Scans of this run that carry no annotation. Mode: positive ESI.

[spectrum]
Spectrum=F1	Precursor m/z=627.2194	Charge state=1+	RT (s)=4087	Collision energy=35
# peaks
420.3708 / 3.8
439.2184 / 3.9
443.3210 / 50.5
452.2935 / 4.1
453.2998 / 3.9
460.5237 / 7.6
461.2017 / 26.0
480.2299 / 4.9
488.5449 / 36.4
497.2275 / 6.7
507.2230 / 4.7
535.3690 / 4.6
536.4266 / 40.3
546.6567 / 4.2
553.3578 / 11.0
563.3047 / 17.4
564.2404 / 49.1
565.5264 / 5.3
567.4059 / 14.6
575.2798 / 13.0
581.3006 / 100.0
582.2156 / 4.2
591.4638 / 9.1
592.4529 / 12.1
593.4095 / 74.7
594.6636 / 7.0
608.6613 / 27.9
609.4290 / 88.5

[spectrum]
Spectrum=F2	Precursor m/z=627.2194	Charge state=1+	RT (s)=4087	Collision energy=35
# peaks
443.3065 / 58.1
444.3459 / 24.8
452.3942 / 6.4
460.1519 / 6.7
461.0993 / 23.7
462.1931 / 10.4
482.5005 / 5.2
488.7014 / 45.7
498.2443 / 5.3
536.4156 / 33.9
537.2350 / 13.2
550.4673 / 6.7
553.3641 / 5.4
563.5795 / 16.4
564.2646 / 31.0
565.3888 / 12.3
567.4033 / 24.6
575.6359 / 5.0
576.4562 / 5.6
581.3477 / 100.0
582.4161 / 20.0
591.5512 / 6.8
592.5506 / 21.1
593.3967 / 81.9
594.3480 / 37.9
609.3558 / 73.0
610.3047 / 24.5
611.3049 / 7.4

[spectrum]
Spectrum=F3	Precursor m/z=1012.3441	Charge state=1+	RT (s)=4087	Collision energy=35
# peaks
403.2831 / 16.3
475.3797 / 6.8
532.3474 / 5.9
538.3176 / 5.6
548.2739 / 3.2
550.3958 / 11.2
566.2811 / 13.5
607.4326 / 12.8
641.2974 / 8.8
661.2411 / 5.4
695.2892 / 6.4
718.4376 / 6.4
736.3387 / 7.5
770.4066 / 5.4
796.5509 / 5.9
807.8567 / 5.3
808.4908 / 28.7
837.9539 / 3.2
865.4767 / 13.5
883.3235 / 100.0
919.4851 / 4.6
937.3989 / 26.4
993.6660 / 4.7
994.4875 / 17.9

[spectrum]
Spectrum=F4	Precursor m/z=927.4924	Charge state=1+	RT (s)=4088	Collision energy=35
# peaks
418.3445 / 10.1
428.5001 / 11.0
462.8671 / 9.8
578.7719 / 20.6
583.0306 / 15.0
618.5377 / 34.1
635.0139 / 10.9
673.0787 / 14.5
675.6649 / 12.9
714.1804 / 11.0
779.4900 / 9.5
783.0954 / 10.1
797.9462 / 40.0
802.5969 / 11.0
852.4155 / 20.3
881.0544 / 12.8
882.4890 / 11.1
883.6849 / 22.0
884.6203 / 20.1
890.1848 / 15.4
895.6221 / 19.7
897.9943 / 24.0
899.2067 / 9.5
908.0934 / 30.0
909.5642 / 100.0
911.1478 / 9.9
920.1862 / 15.9
920.8408 / 23.9

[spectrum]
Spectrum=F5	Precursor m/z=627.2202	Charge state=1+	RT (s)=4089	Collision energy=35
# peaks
443.2010 / 100.0
444.3773 / 17.5
461.0172 / 74.6
462.1885 / 17.5
488.0187 / 28.6
488.7829 / 73.6
507.3528 / 4.3
528.1907 / 5.2
535.7853 / 10.6
536.5414 / 22.7
537.3738 / 6.0
554.3488 / 5.6
563.3427 / 8.6
564.3770 / 26.0
565.2292 / 4.4
567.1511 / 22.5
581.3608 / 69.0
582.4284 / 30.0
583.5589 / 7.0
584.9371 / 5.0
591.1681 / 4.3
592.4624 / 11.2
593.3874 / 51.8
594.3859 / 21.4
595.4786 / 7.4
609.3566 / 65.1
610.3325 / 28.5
618.4720 / 4.4

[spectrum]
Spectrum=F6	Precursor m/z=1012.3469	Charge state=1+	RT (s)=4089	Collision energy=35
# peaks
403.3389 / 13.5
475.3604 / 9.1
532.2999 / 7.4
538.2695 / 11.7
550.2971 / 19.6
558.1592 / 3.2
566.1899 / 17.0
589.3464 / 3.2
607.3615 / 22.9
641.2714 / 9.7
667.1124 / 3.8
685.4418 / 3.7
695.1797 / 6.0
718.3258 / 7.8
736.3792 / 11.5
762.4393 / 4.4
770.4259 / 17.0
790.1731 / 6.7
796.3860 / 9.5
808.3749 / 43.7
865.4033 / 21.6
882.9003 / 9.4
883.5020 / 100.0
919.4393 / 7.7
936.7522 / 3.7
937.4512 / 33.1
976.1458 / 3.4
994.4628 / 17.9

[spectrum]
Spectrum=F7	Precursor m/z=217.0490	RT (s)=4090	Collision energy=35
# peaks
161.1058 / 6.3
173.0374 / 20.0
185.0079 / 36.7
189.0716 / 23.2
199.1241 / 4.0
202.0074 / 100.0

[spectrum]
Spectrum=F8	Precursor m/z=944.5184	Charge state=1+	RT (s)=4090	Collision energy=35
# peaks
297.1518 / 8.0
410.0489 / 9.6
439.4118 / 12.9
455.5121 / 11.6
480.4378 / 9.0
555.7293 / 6.5
568.7295 / 11.3
580.0425 / 19.9
589.0245 / 19.7
666.7409 / 7.4
667.5782 / 9.0
723.4976 / 9.4
737.8662 / 7.2
753.4922 / 6.6
798.2451 / 10.6
801.3665 / 6.2
816.4587 / 27.9
824.9763 / 15.3
848.8891 / 27.5
883.6581 / 9.3
885.1136 / 11.8
889.2022 / 7.9
899.0115 / 23.6
914.0117 / 12.0
915.4692 / 13.6
927.4554 / 100.0
928.1042 / 7.7
928.7430 / 7.6

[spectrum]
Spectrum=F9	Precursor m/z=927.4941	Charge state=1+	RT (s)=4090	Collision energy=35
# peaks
330.9113 / 13.2
379.4029 / 20.8
434.4127 / 12.4
495.3289 / 17.9
532.0405 / 11.5
603.2181 / 17.0
605.3079 / 29.0
624.1264 / 15.0
701.0532 / 12.7
716.7076 / 11.9
761.9020 / 17.3
778.5536 / 16.0
781.6252 / 24.1
796.2686 / 28.1
798.5408 / 61.8
803.1088 / 38.7
835.5305 / 12.8
843.5323 / 30.4
848.3094 / 23.5
856.3718 / 34.9
866.1545 / 29.0
867.4012 / 57.7
870.7748 / 14.4
878.3253 / 20.4
884.5748 / 15.9
910.2626 / 65.3
911.9518 / 75.4
916.1766 / 100.0

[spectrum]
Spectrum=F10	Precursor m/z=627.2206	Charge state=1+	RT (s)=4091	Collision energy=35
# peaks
240.9991 / 5.9
292.2324 / 6.6
413.8444 / 7.0
443.2634 / 65.4
444.2796 / 89.3
445.3397 / 25.7
454.3719 / 5.8
460.9886 / 40.1
462.1171 / 100.0
463.1648 / 8.0
488.7707 / 49.3
489.6943 / 68.0
490.3426 / 12.8
499.5587 / 5.6
549.6087 / 9.3
554.3652 / 8.3
565.2400 / 10.1
567.0850 / 9.0
568.2709 / 9.4
582.4257 / 29.4
592.4344 / 9.7
593.4006 / 10.2
594.3395 / 27.3
595.4804 / 19.4
596.3975 / 7.8
610.4647 / 48.8
611.3582 / 31.3
619.5386 / 10.2

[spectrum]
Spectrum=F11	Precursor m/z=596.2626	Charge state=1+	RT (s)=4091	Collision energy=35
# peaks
229.0597 / 12.2
313.1877 / 8.9
356.9804 / 5.4
454.2327 / 11.7
467.2242 / 4.3
475.3762 / 4.1
489.3023 / 8.7
520.2652 / 6.2
521.3599 / 8.7
546.4788 / 3.5
564.2952 / 100.0
567.4756 / 3.7
577.4714 / 9.9
578.3798 / 11.5

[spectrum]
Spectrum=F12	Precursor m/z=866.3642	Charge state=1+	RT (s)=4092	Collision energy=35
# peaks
308.2451 / 3.7
559.4240 / 13.1
645.4265 / 3.6
662.3450 / 3.3
690.5656 / 5.1
737.4066 / 100.0
848.3900 / 6.0

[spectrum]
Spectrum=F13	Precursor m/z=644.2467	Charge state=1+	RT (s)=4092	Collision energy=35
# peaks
245.9977 / 11.9
356.9861 / 13.6
369.0494 / 15.2
428.4326 / 26.6
439.3782 / 16.5
446.1271 / 12.7
459.4274 / 14.7
475.5546 / 13.4
479.8629 / 11.7
510.3856 / 13.6
513.3660 / 22.6
514.0667 / 11.9
515.1136 / 39.1
522.9963 / 10.8
526.9755 / 14.7
545.3970 / 23.9
556.0150 / 10.0
567.3318 / 13.0
568.2910 / 14.5
569.9323 / 27.8
584.4835 / 19.8
596.3108 / 24.5
599.1942 / 27.5
603.5386 / 14.9
625.4558 / 41.7
626.5418 / 100.0
634.6840 / 43.3
635.8711 / 11.5

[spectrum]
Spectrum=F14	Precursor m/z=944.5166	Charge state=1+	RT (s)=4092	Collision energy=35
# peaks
337.8523 / 21.7
441.5192 / 34.6
471.2722 / 21.7
565.0034 / 10.3
565.6426 / 15.1
605.5079 / 13.7
639.0474 / 11.3
646.0064 / 11.4
652.1739 / 10.7
726.8658 / 33.1
763.3118 / 10.0
775.4728 / 10.7
797.8387 / 38.2
798.5180 / 17.8
801.0317 / 14.4
816.3259 / 55.7
829.2081 / 23.6
852.4810 / 16.0
860.5330 / 13.7
871.8645 / 21.9
883.3253 / 16.4
885.0455 / 39.2
897.0338 / 14.7
901.5757 / 29.1
913.2811 / 14.7
917.2787 / 26.6
927.2936 / 100.0
928.1855 / 18.1

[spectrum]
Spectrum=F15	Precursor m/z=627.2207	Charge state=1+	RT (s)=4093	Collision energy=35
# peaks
443.2285 / 24.8
444.2924 / 100.0
445.3278 / 17.9
453.5269 / 6.5
460.9363 / 25.3
462.0131 / 70.6
463.2473 / 15.3
482.7164 / 7.3
487.9484 / 12.9
488.9917 / 48.7
489.8195 / 69.8
490.8061 / 8.1
507.9456 / 6.9
537.4186 / 20.2
549.4295 / 10.4
564.7644 / 22.8
565.5184 / 6.8
568.2690 / 19.0
571.4862 / 5.6
582.5702 / 20.5
583.6104 / 5.7
592.2607 / 6.2
593.5263 / 8.7
594.4357 / 19.3
596.2178 / 10.8
597.4310 / 9.7
610.3026 / 52.1
611.3952 / 25.6

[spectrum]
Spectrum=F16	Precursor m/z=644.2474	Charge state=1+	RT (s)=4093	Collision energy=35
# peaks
241.2689 / 13.4
306.9271 / 14.3
336.1929 / 18.5
345.2872 / 14.2
391.1613 / 12.6
395.2331 / 16.2
429.1809 / 14.7
445.7647 / 33.4
472.8152 / 22.2
474.1766 / 17.2
481.7866 / 13.5
487.3337 / 12.7
495.8765 / 21.1
497.4938 / 25.3
504.2919 / 18.3
505.7219 / 14.9
513.4024 / 37.8
532.3923 / 13.1
545.4410 / 16.6
546.1053 / 14.6
561.5264 / 25.3
566.2488 / 14.3
580.4557 / 13.4
616.3510 / 22.6
625.3748 / 100.0
626.3123 / 35.7
627.0195 / 40.4
630.8569 / 34.4

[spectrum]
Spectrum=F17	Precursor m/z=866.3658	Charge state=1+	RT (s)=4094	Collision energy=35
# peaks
559.4564 / 12.8
645.5239 / 6.1
662.3864 / 6.4
690.4854 / 5.0
737.3914 / 100.0
772.3621 / 3.2
791.3410 / 3.9
847.5170 / 5.1
848.4841 / 9.4

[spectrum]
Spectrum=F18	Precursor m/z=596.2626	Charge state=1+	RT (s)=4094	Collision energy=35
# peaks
229.0143 / 19.4
313.1376 / 13.4
325.2264 / 3.1
357.1001 / 3.9
379.0694 / 3.1
449.3515 / 4.6
454.2181 / 9.1
467.3814 / 4.2
489.3615 / 3.4
520.4942 / 4.8
521.2984 / 7.2
546.2653 / 6.1
564.1949 / 100.0
577.3925 / 10.0
578.2968 / 14.3

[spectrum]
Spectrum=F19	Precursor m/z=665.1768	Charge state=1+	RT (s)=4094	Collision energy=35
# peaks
226.2285 / 15.6
334.0226 / 14.9
390.2332 / 16.3
407.1758 / 19.3
439.4061 / 28.2
448.3544 / 17.3
453.4459 / 33.4
471.1587 / 15.2
501.7302 / 25.9
503.4793 / 19.4
517.3016 / 17.8
520.9703 / 23.2
535.3787 / 53.5
544.8474 / 56.9
549.6059 / 16.1
552.5882 / 21.9
589.2601 / 30.2
600.4140 / 14.2
606.7343 / 25.5
608.4122 / 32.1
612.4059 / 18.5
628.5650 / 16.1
629.5020 / 40.8
632.2681 / 18.4
633.2279 / 18.1
646.6207 / 100.0
647.3967 / 53.2
655.9719 / 18.3

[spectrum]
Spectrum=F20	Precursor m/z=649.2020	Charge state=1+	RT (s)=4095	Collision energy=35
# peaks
359.2338 / 3.2
391.1863 / 18.3
519.3083 / 13.3
527.2318 / 3.1
529.2386 / 100.0
530.2900 / 6.6
630.2361 / 10.0
631.3131 / 4.3

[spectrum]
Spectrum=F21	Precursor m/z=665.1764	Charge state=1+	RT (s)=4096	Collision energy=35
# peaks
322.2055 / 18.8
335.0266 / 19.4
385.2119 / 28.3
407.2379 / 59.5
424.9307 / 27.3
435.3982 / 35.3
445.1841 / 19.9
447.4136 / 32.8
503.2189 / 40.5
516.8279 / 28.0
518.4509 / 31.6
527.2167 / 24.0
536.3546 / 26.3
546.4445 / 31.0
563.5447 / 16.8
566.5827 / 17.6
589.1340 / 48.9
591.0154 / 22.4
605.6984 / 16.6
608.1411 / 25.8
619.7006 / 34.4
627.7753 / 20.3
628.7433 / 16.9
629.3925 / 35.5
632.0699 / 25.9
635.5595 / 23.8
646.4234 / 73.7
647.4648 / 100.0

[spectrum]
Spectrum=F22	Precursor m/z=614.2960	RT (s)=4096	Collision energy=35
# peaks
263.9774 / 8.6
303.1645 / 13.8
402.1755 / 7.8
411.4071 / 15.3
417.3140 / 22.8
423.2125 / 7.6
450.0329 / 9.3
452.2766 / 14.3
467.2753 / 31.4
485.4691 / 7.3
530.3458 / 12.3
533.5549 / 15.8
539.1421 / 8.4
540.6203 / 12.5
556.5751 / 10.2
560.4098 / 13.8
564.3909 / 23.5
568.2839 / 18.7
574.0943 / 15.4
578.2654 / 18.1
579.7729 / 7.2
581.4484 / 44.2
582.3723 / 46.8
586.2044 / 12.9
595.4294 / 55.8
596.4182 / 100.0
597.4447 / 7.3
605.5331 / 12.9

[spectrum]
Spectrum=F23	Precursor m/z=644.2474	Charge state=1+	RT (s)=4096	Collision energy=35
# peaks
246.9832 / 16.8
271.2741 / 11.2
308.1682 / 10.2
309.2983 / 9.7
345.1304 / 17.1
377.2424 / 9.7
402.3069 / 19.6
450.4490 / 12.0
479.1658 / 13.0
481.1844 / 17.1
482.4426 / 10.4
509.3768 / 12.0
515.1789 / 21.0
523.6600 / 29.7
553.9698 / 9.6
557.2238 / 16.4
566.3013 / 11.6
570.9720 / 12.8
581.3734 / 10.4
585.4428 / 13.5
596.8826 / 11.1
599.7200 / 11.5
601.3572 / 12.6
607.5406 / 12.0
609.4452 / 12.9
626.3068 / 36.2
627.1611 / 100.0
634.3099 / 20.4

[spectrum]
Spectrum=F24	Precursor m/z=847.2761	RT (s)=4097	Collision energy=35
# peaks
270.9894 / 15.7
350.1109 / 21.9
411.3035 / 8.5
435.4701 / 9.0
484.7692 / 10.6
554.6211 / 9.2
557.0576 / 9.0
582.4061 / 22.8
671.4570 / 8.7
673.6484 / 54.5
699.5341 / 34.4
700.4066 / 50.0
711.7682 / 22.2
718.1413 / 13.4
745.4411 / 8.6
766.3803 / 10.2
774.3782 / 12.3
778.8793 / 13.2
785.6043 / 11.7
789.5144 / 32.6
802.6687 / 9.6
810.4332 / 13.9
814.7216 / 21.5
817.8530 / 14.7
828.3825 / 100.0
829.0611 / 74.0
829.8954 / 9.4
830.5392 / 8.6

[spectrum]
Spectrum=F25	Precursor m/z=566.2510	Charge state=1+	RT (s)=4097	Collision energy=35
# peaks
177.0557 / 8.3
179.1176 / 8.2
241.2535 / 4.8
271.0146 / 12.7
272.0538 / 13.7
273.2108 / 8.3
274.1884 / 9.8
275.2179 / 7.1
287.9951 / 4.2
306.1195 / 38.2
316.2794 / 13.0
324.0512 / 28.0
401.1935 / 11.7
404.3459 / 13.6
419.3122 / 34.2
434.1846 / 6.3
436.3616 / 3.5
437.3392 / 12.0
473.3351 / 12.0
491.3795 / 9.4
504.4495 / 6.0
520.3087 / 7.0
521.2786 / 8.2
522.3880 / 5.6
530.4123 / 6.8
547.5961 / 14.6
548.4130 / 100.0
556.9911 / 12.3

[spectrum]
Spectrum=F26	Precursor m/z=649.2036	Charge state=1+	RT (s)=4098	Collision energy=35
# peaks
359.1592 / 4.6
391.1291 / 16.8
519.1041 / 8.4
529.2224 / 100.0
530.3564 / 5.7
630.2862 / 8.2
631.2036 / 4.5

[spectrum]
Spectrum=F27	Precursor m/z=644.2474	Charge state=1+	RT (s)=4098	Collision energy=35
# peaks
341.3488 / 11.9
369.1693 / 11.8
371.3038 / 12.7
396.2610 / 18.3
419.4391 / 13.0
433.0623 / 14.6
441.2720 / 18.5
442.2972 / 12.0
494.6683 / 27.7
515.3035 / 22.7
516.5319 / 27.5
543.4605 / 25.9
568.3608 / 11.5
569.2588 / 19.0
571.8441 / 22.4
577.4501 / 13.3
578.3422 / 28.4
580.5939 / 45.1
581.4404 / 15.3
598.7823 / 16.4
600.3372 / 20.4
601.4341 / 22.0
602.0517 / 14.0
603.1707 / 14.7
608.2887 / 48.7
610.4785 / 14.3
626.5327 / 100.0
627.5727 / 72.1

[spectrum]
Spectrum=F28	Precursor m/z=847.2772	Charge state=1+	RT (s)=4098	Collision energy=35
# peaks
430.2748 / 14.8
506.5167 / 12.5
533.8044 / 29.4
540.5229 / 18.1
543.7357 / 21.4
555.0647 / 14.4
588.2256 / 27.9
610.2490 / 24.0
615.1536 / 23.7
695.0241 / 15.3
699.1512 / 54.8
700.4518 / 42.9
726.6115 / 14.8
731.9594 / 31.3
744.1442 / 31.3
748.5879 / 21.0
763.0161 / 15.7
773.2314 / 21.5
793.9894 / 22.2
797.3345 / 27.6
800.9670 / 49.7
801.7471 / 16.5
803.2281 / 20.2
810.5274 / 17.7
815.2082 / 48.9
816.0583 / 51.0
828.4952 / 100.0
829.7006 / 52.4

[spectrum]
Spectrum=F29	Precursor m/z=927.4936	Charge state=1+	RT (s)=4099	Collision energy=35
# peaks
267.2404 / 14.6
308.0905 / 5.1
384.4315 / 6.3
409.6608 / 10.9
413.3576 / 7.0
508.4695 / 11.2
542.4152 / 17.2
569.2108 / 16.4
628.3690 / 7.7
712.4841 / 7.4
714.5527 / 21.9
745.2304 / 7.6
753.0519 / 11.5
796.5314 / 9.5
798.5215 / 23.8
799.1543 / 12.1
807.7134 / 7.8
827.2532 / 5.1
852.6365 / 10.6
854.1589 / 7.6
867.2710 / 11.8
868.5406 / 5.3
882.3547 / 7.9
898.1879 / 19.2
900.6153 / 9.2
909.3803 / 35.9
910.4868 / 100.0
916.3723 / 28.3

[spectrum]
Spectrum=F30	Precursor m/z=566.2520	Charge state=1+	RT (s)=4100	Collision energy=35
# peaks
179.0034 / 9.1
271.1426 / 11.9
272.0960 / 12.4
273.1905 / 11.2
274.0942 / 6.4
275.2884 / 10.6
288.2521 / 4.4
306.0787 / 31.0
316.3484 / 5.7
324.0532 / 28.1
401.2473 / 23.0
404.3134 / 11.9
419.3316 / 28.4
434.2770 / 8.3
436.0137 / 4.5
437.2142 / 15.6
473.2648 / 12.5
490.4041 / 6.3
491.4565 / 6.1
492.7410 / 8.6
504.3237 / 7.2
520.1730 / 5.2
521.4066 / 7.9
522.2682 / 8.6
530.3286 / 6.7
547.2444 / 10.0
548.3924 / 100.0
556.6710 / 18.4

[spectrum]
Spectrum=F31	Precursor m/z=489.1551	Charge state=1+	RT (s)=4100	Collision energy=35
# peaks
184.1017 / 34.7
185.0618 / 17.6
209.2524 / 10.0
236.2257 / 7.6
257.2700 / 11.4
263.2162 / 9.3
295.7355 / 10.8
373.3799 / 9.5
393.3304 / 10.4
401.1679 / 26.3
414.9672 / 39.2
424.0338 / 26.0
425.0729 / 7.7
426.5046 / 10.0
428.7932 / 18.5
431.3898 / 10.7
443.3051 / 8.3
444.5440 / 14.4
453.0686 / 28.8
454.3258 / 14.5
460.9615 / 15.9
468.2732 / 16.7
470.5222 / 27.7
471.2711 / 100.0
472.0014 / 9.7
472.6955 / 8.1
474.4348 / 7.5
479.9870 / 32.5

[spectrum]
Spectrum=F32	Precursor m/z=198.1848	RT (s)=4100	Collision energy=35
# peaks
67.0210 / 20.2
69.0691 / 53.1
72.0064 / 23.3
78.9269 / 20.0
81.0818 / 67.0
83.0547 / 97.9
86.0086 / 31.2
93.0289 / 51.8
94.9811 / 42.7
96.0200 / 13.1
97.0049 / 100.0
99.9822 / 49.6
107.0323 / 72.5
109.0141 / 16.8
110.0119 / 13.7
111.0568 / 34.7
114.0738 / 42.8
121.0806 / 60.6
122.9851 / 11.3
124.0315 / 9.1
124.9813 / 16.7
128.0457 / 29.6
135.1795 / 21.5
139.1501 / 11.7
156.0917 / 11.7
157.0153 / 19.2
163.1328 / 16.3
180.0997 / 40.9

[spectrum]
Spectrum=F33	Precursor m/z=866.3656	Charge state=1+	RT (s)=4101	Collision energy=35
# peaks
308.1913 / 3.0
559.4276 / 9.2
560.4654 / 5.3
662.4604 / 4.6
690.7293 / 6.0
737.3742 / 100.0
738.4664 / 35.0
791.3565 / 5.2
792.6248 / 3.1
848.5188 / 8.0
849.5081 / 6.9

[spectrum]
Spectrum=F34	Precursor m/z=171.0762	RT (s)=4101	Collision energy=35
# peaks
72.0366 / 8.7
72.9314 / 5.2
76.9678 / 3.6
89.0218 / 68.8
92.9546 / 3.9
108.8935 / 6.5
111.0094 / 16.7
112.9394 / 9.1
125.0779 / 7.1
125.9999 / 3.3
127.1451 / 3.8
128.9925 / 23.7
129.9130 / 100.0
134.9964 / 6.7
142.9940 / 30.6
153.0109 / 43.8
154.1660 / 7.2
156.0182 / 5.2

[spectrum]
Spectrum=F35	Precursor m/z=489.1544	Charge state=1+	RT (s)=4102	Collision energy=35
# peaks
184.0850 / 28.0
185.1604 / 9.9
197.2423 / 10.1
268.1338 / 5.7
328.3663 / 5.7
357.0319 / 5.2
359.4278 / 5.6
365.3043 / 6.1
389.8774 / 6.5
399.2488 / 6.1
408.2563 / 16.4
412.1482 / 8.9
418.2469 / 8.2
429.3914 / 14.2
431.7345 / 7.5
432.4712 / 7.8
443.3241 / 12.0
444.3669 / 21.2
445.3676 / 7.1
448.0951 / 7.8
452.4964 / 14.5
460.4323 / 12.4
461.4470 / 15.2
470.2744 / 34.4
471.2967 / 100.0
472.4613 / 14.5
474.3323 / 5.8
479.9934 / 33.1

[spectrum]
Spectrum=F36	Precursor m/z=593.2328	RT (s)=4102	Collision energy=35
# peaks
294.1163 / 10.3
295.8532 / 7.0
329.1235 / 7.0
345.2233 / 9.3
405.0980 / 17.3
423.1995 / 14.7
429.3046 / 15.5
430.1165 / 7.3
446.2889 / 15.7
447.1958 / 30.0
448.2693 / 10.8
463.9907 / 10.6
482.3145 / 24.1
512.2702 / 10.8
529.6968 / 8.5
530.2988 / 12.3
540.4230 / 8.8
547.4213 / 20.9
548.4894 / 12.4
549.3168 / 9.1
557.3020 / 27.6
558.2802 / 24.4
560.4728 / 46.9
561.7049 / 14.7
565.2795 / 19.0
574.5861 / 21.5
575.3928 / 100.0
576.4028 / 9.0

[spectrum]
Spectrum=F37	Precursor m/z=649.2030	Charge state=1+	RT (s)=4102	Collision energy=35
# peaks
184.1058 / 8.2
391.1705 / 26.9
392.1786 / 6.0
409.2434 / 3.4
529.2360 / 100.0
530.3061 / 26.4
631.3729 / 4.9

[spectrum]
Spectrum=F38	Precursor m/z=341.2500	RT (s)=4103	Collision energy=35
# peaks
121.0630 / 3.4
135.1428 / 3.1
323.2567 / 100.0

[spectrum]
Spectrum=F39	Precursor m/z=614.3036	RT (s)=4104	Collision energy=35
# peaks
399.3582 / 27.1
417.0836 / 20.0
451.3936 / 14.9
461.5064 / 15.8
466.3277 / 11.9
467.5137 / 24.5
483.4943 / 27.4
522.8681 / 12.8
533.2746 / 17.5
539.1857 / 15.6
543.4948 / 13.3
548.7625 / 24.3
549.7448 / 23.6
553.0808 / 11.1
559.9480 / 15.5
564.4550 / 15.3
567.3164 / 11.4
568.4070 / 14.0
569.5385 / 16.3
576.9532 / 12.9
577.6536 / 12.1
579.2737 / 30.8
580.0939 / 12.3
581.4555 / 63.5
582.4451 / 38.4
595.4006 / 32.4
596.4479 / 100.0
597.2673 / 16.2

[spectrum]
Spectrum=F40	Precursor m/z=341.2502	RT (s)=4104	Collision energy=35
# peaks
135.0844 / 3.9
161.0596 / 3.3
247.2083 / 5.1
323.2462 / 100.0

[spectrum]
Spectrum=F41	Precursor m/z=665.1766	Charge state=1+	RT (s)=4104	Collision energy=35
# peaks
237.2361 / 22.9
355.2759 / 14.8
373.3540 / 22.3
385.1801 / 14.7
399.4044 / 51.7
407.1298 / 44.2
429.2236 / 19.1
460.1544 / 18.1
461.4071 / 13.8
501.1276 / 20.0
512.4611 / 16.8
513.4051 / 16.9
518.3329 / 21.7
519.3997 / 20.7
524.1103 / 27.9
527.3408 / 55.7
545.0059 / 19.5
549.6884 / 16.6
563.7739 / 13.8
574.6395 / 14.5
576.8652 / 13.7
619.7094 / 19.3
620.5124 / 19.1
622.6087 / 26.6
633.6376 / 13.8
647.3781 / 100.0
648.4022 / 53.7
651.6623 / 17.3

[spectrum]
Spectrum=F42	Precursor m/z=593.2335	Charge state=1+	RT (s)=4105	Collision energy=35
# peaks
294.1847 / 14.1
345.1631 / 7.3
387.2747 / 6.6
405.1754 / 10.0
419.2470 / 7.0
423.2309 / 12.0
429.3313 / 16.7
446.2750 / 13.5
447.2464 / 13.2
448.2435 / 15.4
464.2221 / 7.1
465.1256 / 7.8
466.2352 / 11.5
482.3060 / 27.3
512.2706 / 17.3
530.4100 / 15.0
531.4857 / 6.6
540.3448 / 7.1
547.5615 / 25.9
549.2912 / 7.8
557.3886 / 18.9
558.2844 / 12.7
560.5262 / 39.4
561.5712 / 14.2
565.3240 / 13.7
574.5735 / 22.7
575.3174 / 100.0
576.3697 / 15.4

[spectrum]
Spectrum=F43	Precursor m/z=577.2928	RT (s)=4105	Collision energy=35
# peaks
169.0472 / 5.8
177.1407 / 5.6
181.0702 / 5.9
195.1384 / 5.5
207.0846 / 5.6
209.0857 / 27.0
217.1924 / 14.9
221.1564 / 6.4
235.0857 / 5.5
249.1236 / 9.3
256.1014 / 9.2
296.1766 / 6.8
359.2584 / 100.0
380.2418 / 6.1
385.2678 / 5.6
402.2840 / 6.7
413.1992 / 7.5
430.3420 / 8.2
431.2510 / 6.8
448.2895 / 71.8
502.8807 / 6.9
514.3774 / 5.9
531.2682 / 17.4
541.3365 / 11.7
542.2624 / 11.0
558.7778 / 16.1
559.3941 / 63.9
560.4556 / 17.5

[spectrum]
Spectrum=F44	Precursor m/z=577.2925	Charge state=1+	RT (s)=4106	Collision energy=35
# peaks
177.0944 / 5.2
207.0099 / 6.8
209.1245 / 19.0
217.0921 / 14.5
221.1266 / 5.1
235.0676 / 7.8
249.1211 / 8.3
256.1326 / 11.3
296.0744 / 4.8
303.2127 / 6.2
310.0362 / 6.0
326.3019 / 5.4
359.2906 / 100.0
380.2337 / 5.9
384.9127 / 5.6
430.3314 / 7.6
431.3707 / 6.1
446.8494 / 4.7
448.2271 / 91.7
496.3249 / 6.0
514.3550 / 8.0
523.8695 / 5.9
531.1767 / 8.0
541.4403 / 5.0
542.3420 / 7.7
558.6185 / 11.1
559.4412 / 52.6
560.4246 / 16.4

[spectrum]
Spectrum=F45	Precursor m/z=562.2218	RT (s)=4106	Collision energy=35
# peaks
245.0309 / 3.4
272.2180 / 5.2
274.2280 / 14.6
289.1810 / 100.0
291.2516 / 3.4
330.2626 / 4.0
356.2921 / 4.3
384.2803 / 22.1
385.2173 / 3.2
390.4608 / 3.1
415.2570 / 62.7
418.9274 / 3.6
433.1467 / 14.5
459.3476 / 5.8
487.3307 / 71.5
518.3769 / 5.2
534.4378 / 6.7
544.3036 / 44.3
545.3326 / 6.0

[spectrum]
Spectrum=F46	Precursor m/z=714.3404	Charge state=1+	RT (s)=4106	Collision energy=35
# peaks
242.1740 / 3.4
308.1753 / 100.0
403.3290 / 70.9
407.3444 / 6.0
464.3315 / 6.9
481.9800 / 4.6
549.6434 / 3.4
567.2667 / 18.0
585.2437 / 20.3
612.0233 / 5.7
639.5182 / 4.6
695.5772 / 15.3
696.5515 / 15.4
704.5689 / 4.0

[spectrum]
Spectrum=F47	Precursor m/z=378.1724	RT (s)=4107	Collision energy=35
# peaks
208.0847 / 10.8
282.1920 / 9.7
291.1591 / 29.8
304.2147 / 3.1
308.2060 / 12.5
316.3204 / 3.6
332.2882 / 12.8
350.1844 / 22.4
359.2989 / 100.0
360.2890 / 31.8

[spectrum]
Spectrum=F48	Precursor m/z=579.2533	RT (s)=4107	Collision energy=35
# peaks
277.2543 / 7.6
281.2112 / 15.5
300.1449 / 32.6
348.2194 / 8.6
359.4002 / 22.2
360.3145 / 37.1
361.3822 / 11.7
364.1466 / 11.6
368.1856 / 14.2
385.2582 / 36.6
404.3204 / 18.2
405.3087 / 7.8
410.1631 / 11.0
411.2650 / 19.1
427.4640 / 9.5
433.3461 / 65.4
449.2879 / 47.0
450.2129 / 32.5
516.3762 / 9.3
519.3504 / 18.6
533.3373 / 8.0
534.3897 / 17.9
535.5665 / 14.6
543.3165 / 14.4
544.3333 / 13.8
560.3413 / 23.2
561.3387 / 61.8
562.3378 / 100.0

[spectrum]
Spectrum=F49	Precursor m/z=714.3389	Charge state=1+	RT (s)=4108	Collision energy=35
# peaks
233.0772 / 3.7
308.0900 / 100.0
403.3609 / 41.0
407.4638 / 13.7
549.5359 / 3.1
567.2800 / 15.0
585.2064 / 12.1
639.4391 / 3.6
695.6910 / 5.5
696.4983 / 8.3

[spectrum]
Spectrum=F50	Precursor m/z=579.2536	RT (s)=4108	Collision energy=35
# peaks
209.1411 / 9.4
256.1245 / 8.0
281.2269 / 9.7
300.1370 / 20.9
359.2150 / 16.7
360.3115 / 44.2
361.2879 / 11.1
366.1464 / 7.7
368.2509 / 11.6
385.3649 / 30.8
394.3596 / 7.4
404.3910 / 11.9
405.3480 / 8.0
410.3080 / 12.9
411.2531 / 16.2
427.3734 / 7.4
432.7925 / 20.5
433.4248 / 53.9
448.2438 / 9.7
449.2423 / 46.1
450.3343 / 26.7
519.4174 / 10.1
534.4258 / 15.3
535.5414 / 11.0
544.4215 / 10.1
560.3873 / 21.2
561.5161 / 52.0
562.4285 / 100.0

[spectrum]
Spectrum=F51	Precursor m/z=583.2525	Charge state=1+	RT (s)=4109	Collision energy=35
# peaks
269.1724 / 6.4
297.1918 / 100.0
299.3187 / 8.8
509.2946 / 3.3
523.3666 / 3.2
539.3621 / 5.8
564.4807 / 12.3
565.3630 / 21.6
566.4697 / 5.7

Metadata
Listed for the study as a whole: Petroselinum crispum, blank sample
MS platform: LTQ-FT (Thermo Fisher Scientific)
Run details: organism: Petroselinum crispum; tissue: root; treatment: cultivation shelf grown; cultivar: Paramount
Title: LC-MS analysis of parsley
